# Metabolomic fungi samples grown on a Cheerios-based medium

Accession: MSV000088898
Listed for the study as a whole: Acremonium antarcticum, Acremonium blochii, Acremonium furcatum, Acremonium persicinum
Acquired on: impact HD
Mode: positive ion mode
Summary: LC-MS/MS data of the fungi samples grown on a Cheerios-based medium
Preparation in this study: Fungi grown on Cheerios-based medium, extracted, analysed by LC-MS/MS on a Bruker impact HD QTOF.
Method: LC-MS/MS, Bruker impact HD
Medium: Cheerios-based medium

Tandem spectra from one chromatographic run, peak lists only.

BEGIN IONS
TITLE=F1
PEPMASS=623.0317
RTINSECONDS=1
289.9455 48
290.9271 35
331.9537 69
351.9608 75
353.9549 34
393.9709 135
413.9781 91
415.9712 125
455.9848 113
457.9783 46
475.9940 159
477.9883 297
540.0052 737
541.0107 82
558.0168 252
623.0316 999
END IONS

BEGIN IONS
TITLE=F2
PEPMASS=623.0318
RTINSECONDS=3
289.9430 64
290.9266 37
331.9536 80
351.9607 58
391.9738 40
393.9693 177
413.9768 135
415.9720 107
455.9890 166
457.9818 46
475.9935 142
477.9900 332
478.9866 44
540.0062 813
541.0114 91
558.0175 266
559.0166 40
623.0322 999
END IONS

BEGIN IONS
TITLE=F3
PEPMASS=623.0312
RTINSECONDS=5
289.9427 40
331.9546 105
351.9622 54
393.9727 201
395.9650 40
413.9765 102
415.9725 93
416.9573 37
455.9882 159
457.9841 58
475.9946 150
477.9880 310
478.9853 38
540.0065 700
541.0096 105
558.0159 309
623.0321 999
END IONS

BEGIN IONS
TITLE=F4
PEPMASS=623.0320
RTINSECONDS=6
289.9440 48
291.9392 36
331.9546 86
351.9614 54
393.9717 147
413.9758 130
415.9720 78
455.9888 115
457.9865 35
475.9922 136
477.9890 278
478.9919 36
540.0058 817
541.0068 77
558.0162 266
559.0212 39
623.0319 999
END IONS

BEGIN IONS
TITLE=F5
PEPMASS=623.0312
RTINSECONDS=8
269.9363 42
289.9447 55
290.9278 36
329.9581 36
331.9517 98
333.9516 39
351.9585 58
352.9434 38
393.9702 197
413.9772 118
415.9734 125
455.9872 153
457.9829 50
475.9939 170
477.9900 336
478.9897 43
540.0056 752
541.0126 83
558.0168 261
559.0188 37
623.0312 999
END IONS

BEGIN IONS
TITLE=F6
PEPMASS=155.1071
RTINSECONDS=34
85.0119 52
112.0229 360
113.0298 999
138.0210 224
140.0191 63
END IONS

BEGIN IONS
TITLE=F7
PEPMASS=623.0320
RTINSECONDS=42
289.9439 52
331.9538 77
351.9605 94
353.9570 43
393.9691 136
413.9777 106
415.9724 125
455.9873 113
457.9866 55
475.9932 195
477.9897 314
478.9883 46
540.0063 791
541.0106 85
558.0162 244
559.0170 37
623.0311 999
END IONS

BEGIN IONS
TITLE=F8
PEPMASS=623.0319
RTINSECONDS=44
269.9388 44
289.9420 59
331.9545 104
351.9599 65
353.9579 36
391.9756 37
393.9696 171
413.9755 98
415.9729 92
455.9895 145
457.9821 54
475.9920 140
477.9908 307
540.0057 789
541.0072 77
558.0159 239
559.0197 43
623.0316 999
END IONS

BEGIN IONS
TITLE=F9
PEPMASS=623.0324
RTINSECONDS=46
269.9391 39
289.9443 38
290.9265 37
329.9594 41
331.9539 115
351.9594 78
353.9559 49
373.9702 37
393.9708 214
395.9673 36
413.9758 113
415.9727 142
455.9868 188
457.9829 60
475.9947 211
477.9881 358
478.9939 43
540.0060 902
541.0095 121
558.0174 307
559.0223 40
602.0257 39
623.0324 999
END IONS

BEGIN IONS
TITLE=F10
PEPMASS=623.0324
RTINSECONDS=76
287.9477 38
289.9451 70
331.9547 94
333.9472 47
351.9610 64
393.9712 161
395.9668 43
413.9777 96
415.9700 103
455.9875 134
457.9855 45
475.9945 183
477.9907 339
540.0063 801
541.0110 83
558.0154 338
559.0202 42
623.0327 999
END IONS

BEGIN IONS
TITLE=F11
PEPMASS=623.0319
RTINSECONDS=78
289.9431 57
290.9276 41
291.9378 42
331.9544 110
351.9604 85
373.9641 38
393.9709 190
413.9771 121
415.9706 124
455.9879 174
457.9846 52
475.9946 184
477.9890 297
540.0056 848
541.0106 70
558.0173 296
623.0326 999
END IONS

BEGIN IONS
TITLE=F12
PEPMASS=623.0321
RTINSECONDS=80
269.9382 38
289.9428 42
331.9544 71
351.9618 51
373.9698 35
393.9714 171
395.9672 36
413.9771 102
415.9742 107
455.9889 108
457.9823 67
475.9960 163
477.9890 288
478.9808 45
540.0060 789
541.0088 102
558.0159 221
559.0182 36
623.0320 999
END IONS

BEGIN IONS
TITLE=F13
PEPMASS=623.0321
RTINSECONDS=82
289.9425 47
331.9544 80
351.9581 48
353.9549 40
373.9645 38
393.9727 143
413.9765 91
415.9729 99
455.9866 138
475.9942 154
477.9893 278
478.9886 50
540.0068 784
541.0095 103
558.0157 265
623.0317 999
END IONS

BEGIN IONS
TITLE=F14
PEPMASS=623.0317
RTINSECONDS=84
269.9356 38
289.9399 44
331.9535 86
351.9600 63
393.9702 135
413.9764 83
415.9732 110
455.9863 153
457.9840 52
475.9936 166
477.9903 342
478.9888 39
540.0058 824
541.0082 92
558.0163 282
623.0314 999
END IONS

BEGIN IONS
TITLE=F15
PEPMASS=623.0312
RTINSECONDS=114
289.9425 41
331.9543 71
333.9500 37
351.9579 72
353.9538 48
393.9701 202
395.9647 42
413.9757 111
415.9748 92
455.9869 147
457.9831 49
475.9935 173
477.9882 302
478.9910 54
540.0063 745
541.0073 91
558.0156 271
559.0196 44
623.0312 999
END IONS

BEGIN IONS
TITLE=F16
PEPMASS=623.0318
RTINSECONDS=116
287.9488 44
289.9444 46
331.9542 92
351.9603 69
393.9711 170
413.9775 95
415.9726 130
455.9870 141
457.9837 46
475.9919 165
477.9902 343
478.9927 41
540.0061 845
541.0101 96
558.0159 265
623.0319 999
END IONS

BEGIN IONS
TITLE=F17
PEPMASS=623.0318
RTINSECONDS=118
331.9542 78
351.9593 72
373.9635 32
393.9702 127
413.9756 100
415.9742 76
455.9851 110
457.9864 39
475.9927 149
477.9892 241
478.9937 32
540.0056 701
541.0105 78
558.0178 230
623.0325 999
END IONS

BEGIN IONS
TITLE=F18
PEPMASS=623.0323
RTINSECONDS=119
331.9537 86
351.9608 62
393.9695 162
413.9766 80
415.9718 94
455.9864 143
457.9851 39
475.9930 163
477.9887 303
540.0063 721
541.0071 83
558.0167 254
623.0323 999
END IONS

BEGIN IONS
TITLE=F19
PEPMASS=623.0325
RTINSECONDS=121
269.9367 49
289.9429 53
331.9535 84
351.9629 58
353.9557 39
393.9721 157
413.9767 114
415.9711 90
455.9876 128
457.9835 57
475.9951 185
477.9897 294
478.9884 46
540.0057 741
541.0106 102
558.0159 280
623.0317 999
END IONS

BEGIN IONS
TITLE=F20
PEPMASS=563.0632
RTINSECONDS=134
263.1029 41
265.1087 42
267.1158 48
279.1529 46
337.1031 79
337.1661 43
375.0691 132
375.2037 43
376.0820 86
545.0514 999
546.0549 192
547.0496 541
548.0450 66
END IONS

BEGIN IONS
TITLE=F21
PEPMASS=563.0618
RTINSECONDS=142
374.0643 87
375.0756 310
376.0750 67
445.1076 62
545.0526 999
546.0543 315
547.0508 692
548.0482 161
549.0481 94
END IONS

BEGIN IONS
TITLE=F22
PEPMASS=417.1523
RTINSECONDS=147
136.0622 999
137.0623 138
278.1623 214
END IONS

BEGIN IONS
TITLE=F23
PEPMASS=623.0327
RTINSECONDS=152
289.9438 45
290.9289 36
331.9529 67
333.9495 45
351.9608 73
373.9640 40
393.9700 157
413.9777 76
415.9725 127
455.9898 126
457.9839 55
475.9933 156
476.9943 35
477.9892 293
478.9924 37
540.0058 685
541.0082 100
558.0182 269
623.0321 999
END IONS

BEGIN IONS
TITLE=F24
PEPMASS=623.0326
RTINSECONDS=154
331.9558 95
351.9595 64
393.9724 152
395.9677 49
413.9784 82
415.9742 123
455.9868 126
457.9792 55
475.9930 150
477.9923 293
478.9881 39
540.0062 796
541.0134 92
558.0167 293
559.0164 47
623.0311 999
END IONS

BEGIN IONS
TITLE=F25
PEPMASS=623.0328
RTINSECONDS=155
287.9524 36
289.9448 58
331.9550 48
351.9615 72
353.9530 48
393.9705 168
413.9769 102
415.9712 80
455.9876 169
475.9934 177
477.9889 340
478.9865 39
540.0054 755
541.0101 107
558.0162 259
559.0168 35
623.0331 999
END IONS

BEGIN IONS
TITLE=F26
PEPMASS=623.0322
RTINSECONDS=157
289.9462 47
331.9542 98
333.9500 46
351.9619 39
393.9711 137
413.9782 113
415.9744 80
455.9858 164
457.9822 41
475.9956 169
477.9896 311
540.0059 791
541.0105 100
558.0178 242
559.0214 38
623.0324 999
END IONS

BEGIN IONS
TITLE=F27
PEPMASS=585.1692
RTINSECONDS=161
161.9803 722
162.9833 44
165.0892 999
166.0923 87
179.9906 97
304.0803 406
305.0833 61
END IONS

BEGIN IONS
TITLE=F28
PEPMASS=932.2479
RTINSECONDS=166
213.0580 52
311.0940 141
324.1019 158
326.0597 167
337.1302 65
339.1262 999
340.1305 208
341.1274 64
354.0257 118
357.1357 63
446.0927 103
450.0848 91
464.0970 59
478.1169 772
479.1204 187
496.1267 114
500.0990 162
516.0746 43
585.0783 108
586.0835 69
615.1103 62
617.1053 758
618.1089 293
619.1110 96
629.1318 50
639.0916 151
797.1487 40
END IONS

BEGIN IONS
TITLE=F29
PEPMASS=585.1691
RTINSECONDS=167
161.9801 780
162.9838 42
165.0888 999
166.0923 85
179.9906 129
304.0802 365
305.0837 72
END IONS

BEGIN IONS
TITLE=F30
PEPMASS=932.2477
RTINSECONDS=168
97.0665 82
213.0582 94
311.0914 105
324.1011 120
326.0614 630
327.0658 97
339.1250 999
340.1291 110
341.1280 57
342.0342 56
354.0294 185
446.0871 95
446.1570 48
478.1158 793
479.1192 185
485.0736 76
496.1231 52
498.0987 52
500.0970 326
585.0765 103
586.0840 74
615.1120 107
617.1043 844
618.1090 182
619.1075 97
630.1360 69
639.0919 222
673.0585 54
END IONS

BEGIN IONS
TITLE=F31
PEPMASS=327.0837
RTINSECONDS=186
107.0490 650
108.0537 69
120.0811 70
123.0800 57
132.0434 56
133.0549 57
134.0581 97
137.0329 64
140.0339 110
145.0435 93
148.0761 508
149.0797 130
153.0373 317
160.0418 77
160.0770 74
167.0457 130
175.0876 123
178.0501 255
181.0593 56
183.0648 56
185.0555 224
199.0717 416
203.0815 999
204.0900 591
205.0914 78
231.0769 502
232.0838 152
251.0869 98
END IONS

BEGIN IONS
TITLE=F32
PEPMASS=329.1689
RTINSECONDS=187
99.0552 164
123.0824 44
136.0355 64
137.0309 77
138.0191 69
140.0335 142
142.0491 98
149.0606 46
153.0671 51
156.0286 147
159.0768 88
163.0513 96
167.0459 563
168.0496 54
168.0691 54
171.0764 48
178.0493 103
179.0573 45
181.0611 162
183.0661 52
185.0578 320
195.0768 101
199.0715 999
200.0763 79
203.0665 303
209.0544 89
231.0978 178
255.1230 65
END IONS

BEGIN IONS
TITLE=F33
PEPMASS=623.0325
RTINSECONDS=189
289.9435 41
290.9275 50
331.9555 65
351.9551 58
373.9597 36
393.9709 153
413.9755 81
415.9710 108
455.9858 148
457.9845 38
475.9950 129
477.9902 266
540.0060 723
541.0086 96
558.0186 246
623.0316 999
END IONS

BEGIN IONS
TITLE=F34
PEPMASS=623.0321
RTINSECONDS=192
242.1389 54
289.9427 51
331.9512 87
351.9625 55
353.9550 37
393.9727 151
395.9664 38
413.9769 108
415.9722 104
455.9842 161
457.9861 53
475.9944 153
477.9887 313
478.9817 45
540.0060 784
541.0088 102
558.0165 236
559.0232 35
623.0321 999
END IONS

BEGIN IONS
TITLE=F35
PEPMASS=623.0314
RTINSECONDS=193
269.9357 36
289.9424 55
317.1360 46
331.9556 65
351.9629 45
393.9708 97
413.9792 110
415.9726 95
455.9882 151
475.9945 153
477.9882 291
540.0056 716
541.0060 95
558.0149 276
623.0317 999
END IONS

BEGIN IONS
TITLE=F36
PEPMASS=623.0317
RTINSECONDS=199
266.1025 85
288.0846 135
289.9442 55
331.9547 90
351.9595 58
353.9553 45
373.9656 39
393.9702 176
413.9763 129
415.9749 107
455.9870 153
457.9818 42
475.9932 131
477.9901 281
540.0065 883
541.0104 117
558.0181 269
559.0161 43
623.0322 999
END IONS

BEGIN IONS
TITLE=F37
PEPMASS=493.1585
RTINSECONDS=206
123.0810 67
137.0599 209
225.1087 51
236.0925 105
237.1072 53
258.0737 999
259.0787 142
END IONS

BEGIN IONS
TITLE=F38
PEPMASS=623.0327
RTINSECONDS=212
291.9391 38
331.9549 75
333.9502 40
351.9636 48
393.9718 147
413.9753 94
415.9748 73
455.9898 138
457.9855 45
475.9950 131
477.9886 295
540.0062 799
541.0112 85
558.0176 259
623.0323 999
END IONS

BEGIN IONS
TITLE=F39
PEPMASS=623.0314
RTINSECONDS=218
197.0791 36
203.0696 49
233.0834 48
289.9415 41
290.9267 40
329.1581 60
331.9551 62
351.9605 67
373.9632 37
393.9727 127
413.9767 90
415.9730 97
455.9876 152
475.9911 141
477.9887 313
540.0049 769
541.0115 135
558.0162 275
623.0324 999
END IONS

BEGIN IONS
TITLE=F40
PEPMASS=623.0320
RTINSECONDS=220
264.0857 36
287.9477 36
289.9449 45
318.0961 143
325.1634 52
327.1404 37
329.1588 76
331.9520 59
351.9592 68
393.9700 151
413.9753 113
415.9740 106
455.9867 123
457.9855 52
475.9961 143
477.9890 287
478.9923 46
540.0058 779
541.0114 86
558.0168 241
559.0217 35
623.0320 999
END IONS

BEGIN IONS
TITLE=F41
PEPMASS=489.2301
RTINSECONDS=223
135.0808 61
177.0545 83
207.0656 999
208.0692 140
245.0813 116
287.1089 51
369.1700 40
489.2297 361
END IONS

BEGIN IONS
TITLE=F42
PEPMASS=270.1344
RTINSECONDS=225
153.0430 60
180.0299 62
181.0374 165
194.0453 68
224.1279 105
252.1233 461
253.1271 86
258.0535 999
END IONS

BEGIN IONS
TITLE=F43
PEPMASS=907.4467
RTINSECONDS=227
207.0658 361
245.0822 45
247.0966 53
291.1233 43
371.1496 44
409.2016 255
410.2045 73
427.2125 602
428.2162 160
445.2229 999
446.2262 262
447.2278 44
463.2336 340
464.2369 88
END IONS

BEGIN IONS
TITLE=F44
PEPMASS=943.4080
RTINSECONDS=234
461.2179 102
462.2207 86
483.1999 999
484.2035 272
485.2061 52
501.2100 54
END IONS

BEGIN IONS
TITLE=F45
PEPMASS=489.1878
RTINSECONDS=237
97.0659 49
101.0601 77
108.0447 235
109.0693 98
111.0811 57
120.0821 116
122.0598 158
123.0429 62
123.0811 87
134.0989 57
137.0571 55
148.0752 101
150.0918 87
162.0914 553
163.0973 87
169.0867 51
180.1030 613
181.1061 102
190.0878 56
191.0689 56
197.0794 67
207.0632 67
208.0977 999
209.0820 186
221.0491 60
226.1081 264
239.1240 57
283.1110 57
END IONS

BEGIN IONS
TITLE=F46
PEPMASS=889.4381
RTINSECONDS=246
207.0659 186
409.2017 88
427.2124 95
445.2234 999
446.2267 291
447.2294 45
END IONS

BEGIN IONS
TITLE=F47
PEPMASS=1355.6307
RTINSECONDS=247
445.2224 112
446.2278 71
467.2047 999
468.2078 284
469.2105 56
485.2148 48
911.4188 86
912.4214 43
END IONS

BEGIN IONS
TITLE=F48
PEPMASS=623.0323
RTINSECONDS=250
269.9393 37
331.9547 75
351.9603 42
393.9716 138
413.9783 115
415.9699 75
455.9876 133
475.9945 156
477.9908 269
540.0062 693
541.0062 90
558.0162 211
623.0317 999
END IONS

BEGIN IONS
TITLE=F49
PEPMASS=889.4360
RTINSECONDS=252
207.0658 197
409.2014 89
427.2123 95
445.2225 999
446.2260 270
447.2288 54
END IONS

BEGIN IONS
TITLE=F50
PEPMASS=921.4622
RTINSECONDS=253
207.0661 779
208.0684 135
215.1430 41
233.0804 60
245.0823 87
247.0979 66
285.1115 52
345.1335 43
359.1493 50
367.1937 52
371.1497 44
381.2057 82
385.1651 87
409.2021 313
410.2073 90
427.2119 109
441.2279 924
442.2323 235
443.2282 54
445.2227 999
446.2265 289
447.2302 51
459.2385 525
460.2455 117
477.2514 135
END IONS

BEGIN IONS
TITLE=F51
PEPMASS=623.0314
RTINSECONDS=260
289.9418 41
331.9518 66
351.9621 60
393.9712 142
395.9643 51
413.9766 87
415.9737 80
455.9880 116
457.9828 47
475.9944 169
477.9898 297
478.9869 38
540.0060 782
541.0051 79
558.0157 224
623.0322 999
END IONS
